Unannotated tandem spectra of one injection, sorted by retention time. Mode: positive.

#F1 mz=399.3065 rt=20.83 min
* 76.996;4
* 89.057;9
* 133.086;9
* 146.910;7
* 169.042;4
* 231.097;4
* 233.065;6
* 238.213;3
* 239.128;5
* 270.282;6
* 270.300;2
* 315.231;2
* 321.205;4
* 332.011;2
* 340.195;2
* 353.319;3
* 358.055;1
* 378.208;8
* 381.203;3
* 389.343;1
* 392.211;8
* 399.307;100

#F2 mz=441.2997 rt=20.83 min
* 67.014;19
* 73.085;33
* 80.945;17
* 81.031;43
* 85.100;32
* 111.080;16
* 123.078;22
* 145.121;21
* 171.008;26
* 182.893;21
* 187.056;25
* 226.950;24
* 247.177;17
* 284.814;20
* 285.157;19
* 298.853;23
* 315.149;19
* 366.237;22
* 385.177;28
* 394.235;27
* 409.287;18
* 441.302;100

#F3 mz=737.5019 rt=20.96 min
* 737.502;100

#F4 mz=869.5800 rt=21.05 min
* 101.095;1
* 125.084;1
* 226.949;1
* 340.253;1
* 341.231;1
* 422.868;1
* 536.950;1
* 649.096;1
* 665.339;1
* 736.070;1
* 760.816;1
* 812.482;1
* 825.543;1
* 846.850;1
* 847.190;1
* 863.880;1
* 869.579;100

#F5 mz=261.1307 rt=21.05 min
* 106.957;1
* 159.092;6
* 187.147;3
* 261.130;100

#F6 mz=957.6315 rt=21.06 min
* 131.999;1
* 158.966;1
* 363.929;1
* 412.848;3
* 416.282;4
* 424.897;2
* 425.136;1
* 430.912;2
* 445.288;2
* 668.872;2
* 685.433;2
* 736.807;3
* 765.754;3
* 818.503;2
* 883.473;2
* 926.966;2
* 934.887;4
* 934.934;2
* 942.438;2
* 942.481;2
* 952.331;1
* 957.631;100

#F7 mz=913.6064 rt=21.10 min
* 90.976;1
* 222.855;1
* 226.951;2
* 343.218;2
* 434.257;1
* 478.337;1
* 507.884;2
* 642.803;1
* 653.098;1
* 709.418;3
* 719.094;1
* 739.551;2
* 749.435;2
* 771.542;1
* 846.604;1
* 848.258;1
* 871.211;1
* 879.068;1
* 891.207;1
* 891.542;1
* 895.561;1
* 913.605;100

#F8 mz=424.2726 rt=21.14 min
* 87.044;6
* 90.117;3
* 102.098;6
* 111.045;3
* 113.057;4
* 155.015;2
* 220.936;4
* 225.134;2
* 255.224;4
* 271.151;2
* 288.915;2
* 298.874;5
* 315.122;2
* 318.194;2
* 322.314;3
* 393.261;4
* 395.271;3
* 395.293;3
* 424.274;100

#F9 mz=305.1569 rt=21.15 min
* 82.946;12
* 82.985;1
* 85.997;3
* 86.014;1
* 90.038;2
* 90.977;7
* 91.005;1
* 109.101;10
* 135.115;10
* 135.146;1
* 146.911;5
* 147.915;3
* 259.240;10
* 267.157;2
* 273.105;2
* 305.156;100

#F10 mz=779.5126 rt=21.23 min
* 131.069;1
* 133.084;2
* 145.118;3
* 190.155;2
* 201.124;2
* 223.124;2
* 247.184;1
* 267.166;3
* 372.880;1
* 421.323;2
* 454.257;2
* 580.429;2
* 706.101;2
* 745.486;2
* 745.984;2
* 758.464;2
* 758.790;3
* 759.135;2
* 761.116;2
* 761.817;2
* 763.463;2
* 779.512;100

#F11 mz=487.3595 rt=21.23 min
* 67.015;2
* 81.030;4
* 85.100;2
* 89.059;10
* 90.977;3
* 161.040;2
* 161.116;3
* 216.920;3
* 217.179;2
* 256.234;2
* 297.099;2
* 443.309;3
* 487.362;100

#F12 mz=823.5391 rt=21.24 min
* 89.060;3
* 101.095;7
* 105.002;5
* 129.090;5
* 235.159;6
* 259.165;5
* 266.183;6
* 341.205;5
* 415.818;3
* 509.833;3
* 734.394;3
* 767.122;3
* 779.091;4
* 788.989;3
* 789.504;7
* 790.009;8
* 802.150;7
* 802.492;5
* 802.846;6
* 802.890;4
* 803.153;3
* 823.536;100

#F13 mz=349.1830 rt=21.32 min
* 89.059;10
* 90.975;4
* 91.103;3
* 95.048;12
* 95.104;1
* 112.989;9
* 113.048;1
* 123.004;6
* 134.180;3
* 142.937;3
* 168.974;1
* 209.081;9
* 213.010;6
* 213.059;1
* 253.224;1
* 267.200;7
* 295.168;4
* 319.149;10
* 319.249;1
* 321.960;2
* 339.656;2
* 349.183;100

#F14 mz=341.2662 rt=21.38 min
* 74.939;7
* 80.948;14
* 89.059;100
* 89.098;5
* 130.063;15
* 162.940;4
* 184.892;13
* 240.232;72
* 240.295;2
* 273.174;30
* 295.334;5
* 341.269;67

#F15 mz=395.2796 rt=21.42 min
* 67.053;94
* 67.088;4
* 90.976;20
* 141.089;100
* 141.141;6
* 145.123;32
* 154.023;24
* 179.957;51
* 179.996;7
* 185.016;48
* 253.088;40
* 311.297;30
* 313.143;12
* 328.982;8
* 343.681;4
* 352.900;15
* 367.966;13

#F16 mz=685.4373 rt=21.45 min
* 73.029;1
* 81.030;1
* 85.101;1
* 89.059;3
* 102.100;1
* 103.075;1
* 145.121;2
* 239.149;1
* 244.162;1
* 274.179;1
* 296.192;1
* 303.190;1
* 331.186;1
* 343.206;1
* 423.170;1
* 573.669;1
* 651.399;1
* 652.143;1
* 665.736;1
* 669.910;1
* 670.419;2
* 685.434;100

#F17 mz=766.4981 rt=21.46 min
* 67.014;18
* 73.028;30
* 89.060;32
* 99.116;18
* 101.097;39
* 103.074;20
* 133.087;22
* 145.120;23
* 194.116;17
* 223.147;22
* 523.313;27
* 594.404;20
* 626.177;28
* 627.529;21
* 680.412;18
* 722.060;18
* 730.414;21
* 733.479;28
* 743.456;30
* 743.793;33
* 744.468;18
* 766.488;100

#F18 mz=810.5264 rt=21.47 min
* 107.044;19
* 111.004;16
* 117.090;32
* 184.072;29
* 235.151;25
* 252.160;25
* 259.115;21
* 274.168;21
* 281.187;14
* 343.224;19
* 392.834;19
* 401.935;32
* 739.806;16
* 774.981;19
* 786.474;16
* 787.483;32
* 787.823;36
* 788.161;17
* 788.476;33
* 800.807;19
* 804.491;20
* 810.523;100

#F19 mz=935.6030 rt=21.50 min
* 87.042;5
* 90.062;7
* 133.087;13
* 159.142;4
* 216.921;6
* 226.950;4
* 293.196;6
* 339.209;4
* 381.246;4
* 424.896;8
* 515.101;4
* 665.139;5
* 676.090;5
* 681.734;4
* 732.748;6
* 732.773;4
* 781.490;5
* 865.143;4
* 914.235;5
* 915.250;4
* 932.958;4
* 935.601;100

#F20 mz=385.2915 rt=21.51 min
* 83.048;23
* 103.957;9
* 111.044;13
* 111.070;1
* 133.083;7
* 255.287;2
* 263.161;15
* 270.763;7
* 273.023;17
* 273.057;3
* 295.278;4
* 317.262;8
* 385.290;100

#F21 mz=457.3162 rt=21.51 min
* 80.947;41
* 89.059;100
* 95.087;67
* 129.985;53
* 185.009;12
* 216.925;52
* 240.130;35
* 277.826;39
* 308.288;13
* 315.156;30
* 319.104;38
* 359.206;38
* 387.226;32
* 407.201;57
* 433.231;42

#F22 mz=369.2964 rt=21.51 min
* 60.081;10
* 62.073;1
* 81.068;14
* 90.977;2
* 112.017;1
* 128.887;4
* 217.100;8
* 245.854;1
* 260.104;1
* 280.740;1
* 282.787;8
* 282.830;2
* 310.311;13
* 311.256;2
* 324.326;12
* 324.380;1
* 342.901;2
* 365.215;1
* 369.299;100

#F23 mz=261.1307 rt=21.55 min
* 88.994;13
* 89.030;1
* 89.049;1
* 136.038;1
* 157.097;10
* 157.124;1
* 183.031;12
* 239.200;1
* 261.132;100

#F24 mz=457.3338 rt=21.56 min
* 71.049;70
* 80.947;24
* 90.975;28
* 133.085;56
* 184.888;56
* 251.196;78
* 259.146;52
* 262.920;55
* 278.790;25
* 296.154;65
* 301.137;72
* 327.225;96
* 347.172;100
* 371.798;23
* 387.235;45
* 395.288;25
* 396.171;62
* 407.306;29
* 412.744;30
* 428.896;46

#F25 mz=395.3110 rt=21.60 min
* 82.943;45
* 82.974;3
* 83.082;2
* 90.062;9
* 128.832;6
* 170.991;10
* 171.013;4
* 199.765;3
* 256.143;5
* 270.935;7
* 323.223;18
* 323.283;1
* 339.261;21
* 395.313;100

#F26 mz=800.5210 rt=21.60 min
* 67.015;79
* 89.060;74
* 90.978;38
* 101.096;51
* 103.075;100
* 147.081;36
* 186.121;45
* 258.831;30
* 266.164;50
* 275.156;31
* 310.197;43
* 326.872;49
* 497.254;35
* 504.811;43
* 525.831;37
* 703.174;52
* 777.810;42
* 778.476;31
* 778.809;35
* 779.480;35
* 786.723;81
* 797.688;31

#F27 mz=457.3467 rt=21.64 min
* 156.105;6
* 233.089;2
* 283.732;1
* 301.139;4
* 305.160;3
* 328.132;2
* 357.728;2
* 383.264;6
* 390.973;1
* 442.259;2
* 457.350;100

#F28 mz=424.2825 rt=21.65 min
* 71.084;22
* 82.945;29
* 90.976;100
* 95.085;67
* 96.087;25
* 96.990;32
* 98.990;9
* 220.933;33
* 222.127;35
* 225.103;14
* 233.146;21
* 281.195;14
* 288.921;24
* 311.860;24
* 324.332;23
* 353.267;30
* 357.142;22
* 357.159;8
* 365.194;16
* 380.173;11
* 392.223;11
* 395.258;14

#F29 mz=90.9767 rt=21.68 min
* 83.925;90
* 85.932;37
* 87.750;100

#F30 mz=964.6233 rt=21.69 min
* 67.015;7
* 131.072;9
* 226.952;4
* 367.177;4
* 404.909;5
* 421.883;3
* 443.253;4
* 465.972;4
* 544.966;8
* 623.351;11
* 624.834;8
* 637.939;3
* 677.710;4
* 772.767;6
* 872.770;3
* 909.906;4
* 919.604;4
* 943.598;12
* 943.930;6
* 944.933;5
* 950.635;3
* 964.622;100

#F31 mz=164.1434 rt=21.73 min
* 84.959;100
* 84.999;6
* 121.090;92
* 121.136;5
* 135.090;28

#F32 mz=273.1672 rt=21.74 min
* 71.086;77
* 75.921;9
* 90.980;40
* 91.020;8
* 92.048;11
* 154.081;48
* 223.955;12
* 273.166;100

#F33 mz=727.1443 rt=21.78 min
* 129.089;48
* 133.086;67
* 166.089;32
* 170.083;33
* 172.106;42
* 201.128;83
* 224.133;36
* 245.158;35
* 252.164;65
* 318.201;32
* 331.185;51
* 518.323;32
* 672.913;39
* 685.435;41
* 686.443;80
* 709.436;48
* 709.684;53
* 709.934;50
* 710.434;50
* 713.694;100
* 721.506;40
* 727.142;72

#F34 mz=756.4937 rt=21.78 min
* 67.017;35
* 81.030;27
* 89.059;100
* 131.105;21
* 145.121;70
* 177.112;61
* 199.093;25
* 205.141;26
* 230.151;17
* 248.822;33
* 252.148;20
* 317.209;18
* 332.895;21
* 363.199;26
* 645.447;20
* 669.412;24
* 711.768;26
* 714.459;27
* 733.774;35
* 734.114;32
* 742.945;23
* 756.486;79

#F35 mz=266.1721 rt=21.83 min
* 85.996;19
* 98.983;100
* 99.011;11
* 109.101;11
* 188.241;12
* 208.123;31
* 244.041;10
* 252.141;14

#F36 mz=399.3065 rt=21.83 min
* 81.068;26
* 82.944;26
* 85.996;8
* 90.976;31
* 101.058;38
* 129.986;19
* 145.121;25
* 177.111;30
* 228.931;16
* 247.845;5
* 266.013;24
* 269.097;24
* 279.160;25
* 284.260;14
* 311.298;4
* 312.257;11
* 312.291;8
* 313.927;4
* 321.195;13
* 363.291;21
* 383.667;4
* 399.311;100

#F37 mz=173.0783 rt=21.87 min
* 64.927;100
* 64.951;9
* 92.902;91

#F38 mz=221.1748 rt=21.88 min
* 67.002;100
* 90.974;50
* 128.993;5
* 131.910;38
* 138.935;13
* 155.843;23

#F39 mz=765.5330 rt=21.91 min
* 89.059;11
* 191.125;4
* 232.129;7
* 309.161;4
* 379.721;8
* 593.404;5
* 631.121;5
* 709.939;5
* 715.112;5
* 717.436;6
* 743.461;10
* 743.802;8
* 744.140;13
* 747.191;5
* 749.972;5
* 750.474;26
* 750.716;6
* 750.964;6
* 753.398;6
* 753.432;4
* 754.459;4
* 765.535;100

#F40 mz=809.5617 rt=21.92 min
* 221.140;6
* 288.191;5
* 295.266;6
* 326.201;9
* 434.282;4
* 455.799;5
* 475.278;6
* 547.063;5
* 722.101;7
* 757.730;8
* 768.471;5
* 771.683;6
* 787.487;7
* 787.831;13
* 793.165;5
* 794.243;10
* 794.742;15
* 794.992;8
* 796.677;7
* 798.468;8
* 801.106;5
* 809.557;100

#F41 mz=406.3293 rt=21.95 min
* 81.017;6
* 94.026;6
* 94.073;3
* 109.051;2
* 137.132;3
* 185.892;3
* 266.172;3
* 360.323;100
* 361.326;24
* 362.299;3
* 362.325;3
* 406.327;54

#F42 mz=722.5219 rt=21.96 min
* 60.081;100
* 61.083;6
* 87.045;4
* 87.080;5
* 89.058;10
* 103.075;5
* 130.096;5
* 145.122;4
* 177.113;7
* 276.918;5
* 337.191;6
* 691.665;4
* 692.267;5
* 699.443;7
* 699.771;13
* 700.119;13
* 703.432;4
* 705.940;10
* 706.188;12
* 706.692;7
* 706.936;4
* 708.923;4

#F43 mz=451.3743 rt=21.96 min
* 60.079;20
* 71.084;19
* 80.947;19
* 82.944;17
* 84.087;21
* 89.057;19
* 109.101;20
* 116.991;34
* 120.988;20
* 176.013;18
* 197.080;24
* 223.130;24
* 225.162;19
* 292.217;21
* 318.790;42
* 318.808;35
* 325.212;29
* 350.215;23
* 379.279;18
* 385.232;21
* 408.245;18
* 451.375;100

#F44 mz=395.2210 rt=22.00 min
* 67.053;26
* 100.956;24
* 128.999;34
* 144.018;28
* 155.008;42
* 155.034;34
* 156.979;70
* 157.031;44
* 158.992;28
* 165.019;34
* 169.027;21
* 170.994;57
* 171.990;23
* 173.009;26
* 179.152;35
* 201.039;41
* 212.081;31
* 219.033;25
* 223.130;24
* 240.048;22
* 313.166;100
* 315.172;30

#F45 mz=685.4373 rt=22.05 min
* 60.080;2
* 87.082;2
* 89.059;5
* 294.740;2
* 432.271;3
* 483.177;2
* 592.713;2
* 600.119;2
* 600.367;2
* 635.885;2
* 643.600;2
* 647.652;2
* 647.902;4
* 664.752;2
* 665.079;2
* 669.424;4
* 669.663;3
* 669.917;3
* 670.162;2
* 672.007;2
* 673.416;2
* 685.435;100

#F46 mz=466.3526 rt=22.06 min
* 64.977;14
* 100.989;11
* 109.101;15
* 128.948;8
* 139.114;4
* 143.067;11
* 171.002;5
* 190.166;5
* 191.028;16
* 195.097;6
* 221.077;6
* 244.212;8
* 252.130;8
* 268.815;13
* 280.891;8
* 285.277;7
* 295.158;7
* 347.146;5
* 358.168;7
* 399.182;4
* 435.418;5
* 466.348;100

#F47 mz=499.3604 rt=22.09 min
* 69.069;10
* 80.947;7
* 87.045;4
* 89.058;12
* 90.976;7
* 101.093;5
* 129.985;4
* 131.068;6
* 158.966;7
* 161.117;6
* 165.085;8
* 216.925;8
* 226.950;13
* 283.263;4
* 337.685;7
* 346.171;4
* 351.885;5
* 403.230;4
* 450.270;6
* 461.525;8
* 486.300;7
* 499.362;100

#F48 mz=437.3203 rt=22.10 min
* 80.946;9
* 90.977;14
* 129.988;6
* 176.922;10
* 191.105;10
* 211.076;9
* 231.209;9
* 233.155;8
* 236.823;4
* 276.133;17
* 301.211;9
* 301.862;5
* 358.308;4
* 376.320;9
* 388.745;11
* 390.333;2
* 391.226;6
* 408.788;5
* 437.324;100

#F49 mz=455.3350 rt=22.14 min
* 89.059;18
* 90.976;9
* 96.086;11
* 125.058;6
* 135.004;7
* 253.875;3
* 269.153;6
* 284.031;2
* 284.265;2
* 296.142;3
* 309.163;6
* 311.191;1
* 318.793;13
* 327.226;6
* 327.897;2
* 376.174;8
* 384.076;1
* 389.052;6
* 389.085;2
* 415.349;4
* 452.659;3
* 455.334;100

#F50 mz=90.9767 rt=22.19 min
* 62.348;79
* 63.693;100
* 71.843;40
* 78.529;17
* 86.032;51

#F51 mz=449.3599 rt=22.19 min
* 60.080;16
* 71.084;42
* 90.976;100
* 147.038;30
* 159.040;52
* 221.220;11
* 232.075;30
* 246.074;37
* 257.097;13
* 270.049;45
* 271.796;26
* 289.141;23
* 295.195;13
* 305.046;17
* 319.181;14
* 336.865;17
* 375.229;24
* 389.181;13
* 391.336;20
* 410.126;11
* 415.264;13
* 449.362;92

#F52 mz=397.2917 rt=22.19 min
* 62.929;15
* 64.977;64
* 65.004;6
* 71.084;31
* 80.946;17
* 82.945;36
* 82.984;3
* 101.060;52
* 148.946;5
* 171.004;8
* 224.179;9
* 243.230;42
* 243.297;2
* 279.983;11
* 298.193;7
* 316.217;3
* 316.284;5
* 323.145;10
* 350.153;31
* 350.198;4
* 358.682;10
* 397.291;100

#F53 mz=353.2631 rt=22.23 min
* 85.103;24
* 90.978;100
* 93.008;14
* 156.948;11
* 217.080;10
* 220.971;9
* 231.072;4
* 235.206;37
* 235.252;5
* 268.176;14
* 274.774;13
* 282.316;7
* 287.189;16
* 296.349;8
* 321.209;23
* 321.252;3
* 322.206;4
* 322.907;4
* 324.193;2
* 325.159;19

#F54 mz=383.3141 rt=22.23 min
* 80.946;30
* 81.024;31
* 114.088;12
* 128.106;26
* 132.966;33
* 132.995;5
* 133.099;10
* 138.027;21
* 153.037;8
* 163.144;30
* 184.883;8
* 203.060;3
* 237.273;5
* 237.289;2
* 240.834;14
* 247.145;12
* 254.132;4
* 291.001;9
* 294.280;40
* 300.143;6
* 304.998;4
* 383.310;100

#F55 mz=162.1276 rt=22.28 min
* 61.083;35
* 73.952;37
* 121.086;37
* 146.091;4
* 147.100;16
* 147.123;4
* 162.125;100

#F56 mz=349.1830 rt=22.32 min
* 81.016;12
* 82.945;15
* 89.059;3
* 92.980;5
* 96.868;1
* 106.929;1
* 146.908;8
* 215.079;2
* 221.075;5
* 292.777;2
* 349.183;100

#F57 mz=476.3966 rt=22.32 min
* 89.061;50
* 90.975;16
* 95.087;20
* 107.067;17
* 137.056;24
* 177.123;17
* 213.107;18
* 223.094;17
* 226.951;15
* 245.223;17
* 292.174;24
* 302.136;24
* 309.280;100
* 310.280;39
* 311.281;10
* 337.157;18
* 358.147;15
* 358.714;19
* 391.240;12
* 409.228;10
* 438.328;22
* 445.794;11

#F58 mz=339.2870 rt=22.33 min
* 79.055;93
* 79.086;6
* 80.947;100
* 89.060;40
* 90.978;48
* 120.879;5
* 123.041;10
* 139.035;36
* 164.932;46
* 195.175;70
* 218.114;48
* 221.031;7
* 240.129;58
* 240.208;4
* 265.867;18
* 275.050;12
* 303.746;8
* 307.186;39
* 308.232;13
* 312.146;15
* 312.166;5
* 339.289;46

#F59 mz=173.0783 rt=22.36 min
* 64.925;5
* 92.985;18
* 98.959;35
* 146.083;63
* 146.117;74
* 146.162;5
* 160.094;100
* 160.149;6
* 160.168;3

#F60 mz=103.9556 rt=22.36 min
* 64.927;100

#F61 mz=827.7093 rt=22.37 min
* 69.068;8
* 87.078;11
* 89.059;7
* 99.079;7
* 103.074;9
* 133.085;6
* 147.100;15
* 186.120;5
* 238.146;13
* 251.152;6
* 283.167;16
* 339.177;7
* 363.193;9
* 416.261;6
* 624.704;8
* 665.405;6
* 693.441;7
* 776.974;6
* 789.729;10
* 813.016;9
* 823.875;5
* 827.708;100

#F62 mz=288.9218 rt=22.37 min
* 60.079;36
* 90.978;100
* 91.020;3
* 91.040;5
* 106.084;19
* 122.931;3
* 146.834;4
* 174.975;20
* 175.004;2
* 176.076;32
* 183.031;18
* 232.074;29
* 232.127;5
* 233.105;2
* 242.247;58

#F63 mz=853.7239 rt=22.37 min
* 73.066;12
* 89.059;8
* 90.975;11
* 145.122;9
* 288.169;7
* 367.136;11
* 396.183;6
* 404.162;9
* 545.122;8
* 602.795;8
* 617.931;10
* 704.844;10
* 785.590;9
* 790.246;10
* 801.254;12
* 819.409;9
* 830.863;28
* 831.195;26
* 831.548;9
* 831.868;9
* 837.854;9
* 853.724;100

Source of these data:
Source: Homo sapiens
MS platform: 6540 Q-TOF LC/MS
Study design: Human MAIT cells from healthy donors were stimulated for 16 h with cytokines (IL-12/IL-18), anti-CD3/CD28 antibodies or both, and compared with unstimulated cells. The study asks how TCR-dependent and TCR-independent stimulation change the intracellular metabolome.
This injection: time: 16 h; material: MAIT cells (CD161+ TCR Va7.2+), intracellular extract; treatment: unstimulated control
Project: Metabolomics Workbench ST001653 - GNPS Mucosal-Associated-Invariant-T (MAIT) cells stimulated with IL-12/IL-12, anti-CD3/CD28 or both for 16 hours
